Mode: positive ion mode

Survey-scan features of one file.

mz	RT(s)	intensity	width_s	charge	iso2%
223.991	42	2.9e2	4	-	-
129.039	42	2.6e2	4	-	-
112.008	42	2.4e2	4	-	-
213.919	42	1.8e2	3	-	-
413.887	42	1.0e2	2	-	-
170.068	42	9.5e1	4	-	-
224.994	42	9.2e1	4	-	-
151.036	42	8.6e1	3	-	-
638.886	42	8.3e1	3	-	-
268.952	42	7.9e1	3	-	-
669.839	42	7.8e1	3	-	-
127.026	42	7.8e1	4	-	-
184.966	42	7.2e1	4	-	-
642.876	42	7.0e1	3	-	-
110.003	43	7.4e2	3	-	-
182.964	43	2.2e2	3	-	-
254.945	43	1.7e2	3	-	-
200.974	43	1.3e2	4	-	-
243.021	43	1.3e2	3	-	-
225.988	43	9.4e1	4	-	-
671.840	43	7.4e1	3	-	-
384.937	43	6.6e1	4	-	-
140.963	43	2.7e2	5	-	-
128.022	43	1.6e2	4	-	-
112.969	43	8.7e1	3	-	-
114.989	43	8.6e1	4	-	-
255.944	43	7.1e1	4	-	-
130.044	43	6.6e1	3	-	-
276.875	46	2.1e2	3	-	-
494.812	46	1.8e2	3	-	-
914.614	46	1.3e2	3	-	-
578.774	46	1.2e2	2	-	-
680.713	46	1.0e2	3	-	-
814.683	46	8.2e1	4	-	-
730.715	46	8.0e1	3	-	-
966.615	46	7.1e1	3	-	-
580.773	46	5.3e1	2	-	-
274.876	47	8.5e2	3	-	-
442.799	47	5.0e2	3	-	-
510.787	47	4.0e2	3	-	-
